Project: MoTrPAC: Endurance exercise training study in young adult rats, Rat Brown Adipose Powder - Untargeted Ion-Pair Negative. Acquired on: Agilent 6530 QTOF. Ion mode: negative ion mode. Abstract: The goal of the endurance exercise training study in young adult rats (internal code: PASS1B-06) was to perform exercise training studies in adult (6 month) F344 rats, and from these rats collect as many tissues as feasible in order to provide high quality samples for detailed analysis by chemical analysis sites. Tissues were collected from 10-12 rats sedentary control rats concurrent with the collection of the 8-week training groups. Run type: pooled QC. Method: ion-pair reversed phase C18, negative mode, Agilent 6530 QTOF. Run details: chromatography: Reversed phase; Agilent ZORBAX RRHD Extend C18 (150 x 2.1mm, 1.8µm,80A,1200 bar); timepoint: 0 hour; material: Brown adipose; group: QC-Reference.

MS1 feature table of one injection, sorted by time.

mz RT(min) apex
316.980 6.34 2.4e3
146.984 6.34 2.2e3
199.805 6.37 3.0e3
197.808 6.39 6.1e3
195.811 6.39 4.3e3
370.224 6.40 2.8e3
406.318 6.44 5.6e3
352.062 6.44 3.0e3
526.172 6.44 2.7e3
316.061 6.44 2.6e3
231.968 6.44 2.6e3
346.989 6.45 8.2e3
501.051 6.45 6.2e3
240.049 6.45 5.7e3
395.055 6.45 5.7e3
459.004 6.45 5.5e3
471.040 6.45 5.4e3
437.023 6.45 5.0e3
325.008 6.45 4.5e3
422.059 6.45 4.0e3
204.048 6.45 3.5e3
310.045 6.45 3.0e3
549.035 6.45 2.9e3
458.059 6.45 2.8e3
283.041 6.45 2.7e3
346.047 6.45 2.5e3
525.045 6.45 1.9e3
507.065 6.45 1.9e3
537.079 6.45 1.9e3
441.030 6.47 6.0e3
365.044 6.47 5.6e3
252.980 6.47 4.3e3
314.982 6.47 3.1e3
426.994 6.47 3.0e3
292.935 6.47 2.9e3
258.992 6.47 2.9e3
186.993 6.47 2.6e3
435.016 6.47 2.5e3
294.931 6.47 2.5e3
431.026 6.47 2.3e3
477.055 6.47 2.3e3
523.033 6.47 2.2e3
589.016 6.47 2.1e3
513.028 6.47 2.1e3
320.997 6.47 2.1e3
553.045 6.47 1.9e3
316.979 6.49 7.9e3
371.007 6.49 7.3e3
483.020 6.49 4.8e3
401.014 6.49 4.0e3
364.992 6.49 3.5e3
559.004 6.49 3.2e3
404.950 6.49 2.7e3
565.014 6.49 2.7e3
292.933 6.49 2.6e3
338.961 6.49 2.4e3
399.066 6.49 2.4e3
411.020 6.50 7.9e3
287.052 6.50 7.3e3
286.969 6.50 5.4e3
111.020 6.50 5.2e3
335.034 6.50 4.9e3
206.961 6.50 3.9e3
417.036 6.50 3.9e3
444.961 6.50 3.7e3
528.995 6.50 3.6e3
182.917 6.50 3.4e3
486.948 6.50 3.0e3
420.963 6.50 2.9e3
386.976 6.50 2.8e3
447.047 6.50 2.3e3
487.005 6.50 2.2e3
253.030 6.50 1.9e3
368.972 6.52 6.2e3
535.008 6.52 4.9e3
446.990 6.52 3.5e3
362.954 6.52 2.7e3
526.960 6.52 2.4e3
414.944 6.52 2.1e3
291.989 6.52 1.9e3
453.009 6.54 6.4e3
341.022 6.54 4.2e3
229.012 6.54 3.5e3
180.921 6.54 3.5e3
388.956 6.54 2.6e3
222.969 6.54 2.6e3
306.952 6.54 2.6e3
394.970 6.54 2.5e3
288.963 6.54 2.1e3
311.014 6.54 2.1e3
470.956 6.54 2.0e3
398.981 6.55 7.9e3
289.033 6.55 7.1e3
416.981 6.55 4.8e3
456.996 6.55 3.7e3
450.975 6.55 3.6e3
358.948 6.55 3.5e3
518.947 6.55 2.3e3
622.973 6.55 2.1e3
546.970 6.55 1.9e3
236.973 6.57 7.2e3
276.942 6.57 5.0e3
440.964 6.57 3.6e3
445.012 6.57 3.0e3
522.973 6.57 2.9e3
598.955 6.57 2.7e3
476.141 6.57 2.5e3
210.930 6.57 2.4e3
408.987 6.57 2.4e3
216.854 6.57 2.3e3
192.960 6.57 2.1e3
377.055 6.59 3.9e3
318.975 6.59 3.3e3
442.963 6.59 2.9e3
347.006 6.59 2.8e3
282.958 6.59 2.7e3
259.021 6.60 4.8e3
323.002 6.60 4.0e3
347.045 6.60 3.9e3
531.092 6.60 3.5e3
200.955 6.60 3.4e3
553.073 6.60 2.7e3
131.916 6.60 2.2e3
369.027 6.60 2.0e3
491.113 6.62 6.2e3
283.068 6.62 4.5e3
409.168 6.62 4.0e3
301.052 6.62 3.8e3
323.041 6.62 3.7e3
434.948 6.62 3.6e3
543.048 6.62 3.4e3
148.980 6.62 3.1e3
397.099 6.62 2.9e3
317.091 6.62 2.8e3
555.087 6.62 2.7e3
589.138 6.62 2.6e3
537.036 6.62 2.5e3
449.040 6.62 2.1e3
451.030 6.62 2.1e3
533.034 6.62 2.0e3
146.983 6.64 8.0e3
94.926 6.64 7.8e3
525.080 6.64 7.4e3
367.089 6.64 6.9e3
263.037 6.64 6.3e3
379.046 6.64 6.3e3
307.068 6.64 6.2e3
505.140 6.64 6.1e3
315.097 6.64 5.7e3
587.143 6.64 5.6e3
407.173 6.64 5.4e3
473.085 6.64 4.3e3
567.068 6.64 4.0e3
511.157 6.64 4.0e3
507.135 6.64 4.0e3
116.051 6.64 3.4e3
399.025 6.64 3.3e3
342.999 6.64 3.0e3
114.934 6.64 2.9e3
357.004 6.64 2.8e3
119.947 6.64 2.8e3
337.026 6.64 2.7e3
519.060 6.64 2.7e3
607.086 6.64 2.7e3
489.106 6.64 2.6e3
649.068 6.64 2.6e3
513.152 6.64 2.3e3
523.114 6.64 2.3e3
543.095 6.64 2.1e3
403.021 6.64 2.1e3
454.273 6.64 2.0e3
119.036 6.64 1.9e3
449.092 6.65 5.3e3
461.047 6.65 5.2e3
116.973 6.65 4.9e3
225.065 6.65 4.8e3
99.926 6.65 4.2e3
391.081 6.65 3.9e3
419.030 6.65 3.9e3
383.051 6.65 3.2e3
321.014 6.65 2.8e3
465.049 6.65 2.5e3
389.069 6.65 2.5e3
643.054 6.65 2.2e3
161.891 6.65 2.1e3
378.978 6.65 2.0e3
481.094 6.65 1.9e3
405.098 6.67 4.5e3
483.024 6.67 3.2e3
382.012 6.67 2.6e3
493.112 6.67 2.2e3
463.013 6.69 6.5e3
329.112 6.69 5.3e3
587.004 6.69 4.1e3
458.974 6.69 3.6e3
507.039 6.69 3.5e3
584.992 6.69 2.6e3
411.116 6.69 2.6e3
460.970 6.69 2.4e3
424.001 6.69 2.0e3
543.009 6.70 4.2e3
540.972 6.70 3.0e3
194.937 6.70 2.9e3
201.008 6.70 2.5e3
604.970 6.70 2.5e3
291.039 6.70 2.4e3
625.015 6.70 2.3e3
326.983 6.70 2.0e3
582.957 6.70 2.0e3
524.978 6.72 2.8e3
344.036 6.72 2.0e3
498.984 6.74 7.1e3
480.984 6.74 6.2e3
346.297 6.74 5.2e3
392.965 6.74 4.3e3
484.975 6.74 3.9e3
598.961 6.74 3.3e3
560.958 6.74 2.6e3
394.959 6.74 2.4e3
476.952 6.74 2.4e3
432.981 6.75 7.7e3
356.994 6.75 7.2e3
274.992 6.75 7.2e3
382.051 6.75 5.8e3
474.968 6.75 4.5e3
434.956 6.75 4.4e3
268.976 6.75 4.2e3
400.979 6.75 3.7e3
358.006 6.75 2.8e3
518.955 6.75 2.7e3
392.930 6.75 2.6e3
228.964 6.75 2.4e3
492.950 6.75 2.2e3
494.044 6.75 2.1e3
376.924 6.75 2.1e3
638.972 6.75 1.9e3
326.933 6.75 1.9e3
253.010 6.77 8.0e3
365.004 6.77 7.9e3
514.983 6.77 5.8e3
401.021 6.77 5.3e3
78.960 6.77 4.1e3
442.979 6.77 3.4e3
546.988 6.77 2.9e3
290.966 6.77 2.3e3
270.934 6.77 2.0e3
467.023 6.79 7.9e3
382.988 6.79 7.9e3
385.022 6.79 6.3e3
379.042 6.79 6.1e3
395.005 6.79 5.9e3
477.006 6.79 4.7e3
376.975 6.79 4.3e3
302.981 6.79 4.1e3
352.953 6.79 3.8e3
419.019 6.79 3.4e3
402.973 6.79 3.2e3
242.958 6.79 3.1e3
496.989 6.79 2.8e3
378.972 6.79 2.3e3
319.017 6.79 2.2e3
196.933 6.79 2.0e3
445.045 6.80 5.5e3
457.004 6.80 5.2e3
549.024 6.80 5.1e3
565.056 6.80 4.9e3
220.978 6.80 4.8e3
583.035 6.80 4.3e3
373.037 6.80 3.7e3
493.022 6.80 3.6e3
368.986 6.80 3.2e3
162.996 6.80 3.1e3
222.998 6.80 2.9e3
631.034 6.80 2.7e3
569.012 6.80 2.6e3
256.974 6.80 2.4e3
444.970 6.80 2.4e3
384.915 6.80 2.3e3
362.968 6.80 2.0e3
543.083 6.82 7.7e3
575.086 6.82 7.7e3
427.013 6.82 7.6e3
563.131 6.82 6.7e3
683.144 6.82 6.7e3
413.058 6.82 6.1e3
215.054 6.82 5.8e3
287.028 6.82 5.4e3
446.997 6.82 5.3e3
267.046 6.82 5.3e3
555.071 6.82 5.2e3
465.013 6.82 4.8e3
335.066 6.82 4.6e3
639.114 6.82 4.6e3
284.989 6.82 4.5e3
473.069 6.82 4.4e3
448.997 6.82 4.4e3
461.095 6.82 4.2e3
599.093 6.82 4.1e3
201.010 6.82 4.0e3
487.012 6.82 3.8e3
434.348 6.82 3.8e3
553.040 6.82 3.8e3
701.114 6.82 3.8e3
174.992 6.82 3.6e3
615.071 6.82 3.2e3
409.043 6.82 3.2e3
366.994 6.82 3.2e3
341.083 6.82 3.2e3
322.965 6.82 3.1e3
398.255 6.82 3.0e3
539.085 6.82 2.8e3
675.065 6.82 2.8e3
725.127 6.82 2.7e3
681.101 6.82 2.6e3
597.071 6.82 2.5e3
467.110 6.82 2.4e3
479.080 6.82 2.3e3
217.081 6.82 2.3e3
260.001 6.82 2.3e3
591.031 6.82 2.2e3
471.040 6.84 7.9e3
429.044 6.84 5.7e3
426.078 6.84 5.3e3
320.968 6.84 5.2e3
451.054 6.84 5.1e3
551.058 6.84 4.5e3
519.104 6.84 4.5e3
323.028 6.84 4.0e3
613.094 6.84 3.4e3
637.077 6.84 3.3e3
251.051 6.84 3.0e3
106.929 6.84 2.8e3
281.010 6.84 2.8e3
552.104 6.84 2.3e3
512.056 6.84 2.2e3
286.985 6.84 2.0e3
757.037 6.84 1.9e3
575.017 6.84 1.9e3
188.018 6.85 7.7e3
308.029 6.85 3.9e3
440.074 6.85 2.3e3
530.073 6.87 7.5e3
476.069 6.87 2.9e3
206.947 6.87 2.9e3
500.069 6.87 2.8e3
388.003 6.89 8.4e3
346.057 6.89 8.2e3
189.041 6.89 7.9e3
651.106 6.89 7.8e3
115.921 6.89 7.7e3
386.008 6.89 7.7e3
160.843 6.89 7.4e3
100.934 6.89 6.4e3
431.964 6.89 5.7e3
141.915 6.89 4.9e3
679.106 6.89 4.2e3
980.169 6.89 4.0e3
143.913 6.89 3.5e3
348.056 6.89 3.4e3
478.090 6.89 2.9e3
384.983 6.89 2.2e3
999.922 6.89 2.0e3
691.060 6.89 2.0e3
1001.920 6.89 2.0e3
180.842 6.90 8.6e3
391.054 6.90 8.2e3
673.089 6.90 6.8e3
613.160 6.90 6.6e3
325.992 6.90 6.6e3
409.984 6.90 6.3e3
607.133 6.90 6.0e3
427.986 6.90 5.7e3
165.895 6.90 5.7e3
361.996 6.90 5.6e3
429.970 6.90 4.8e3
964.207 6.90 3.9e3
629.115 6.90 3.2e3
473.101 6.90 3.1e3
1002.154 6.90 2.9e3
338.066 6.90 2.6e3
514.046 6.90 2.1e3
755.100 6.90 2.1e3
133.924 6.90 1.9e3
771.062 6.90 1.9e3
442.001 6.90 1.9e3
163.897 6.92 6.9e3
407.017 6.92 6.9e3
432.044 6.92 6.1e3
508.029 6.92 5.8e3
448.016 6.92 3.0e3
590.031 6.92 2.8e3
363.994 6.92 2.5e3
489.022 6.92 2.2e3
435.017 6.92 2.1e3
550.020 6.92 2.0e3
547.987 6.92 2.0e3
413.036 6.94 7.3e3
467.974 6.94 1.9e3
526.172 6.95 2.2e3
371.004 6.95 2.0e3
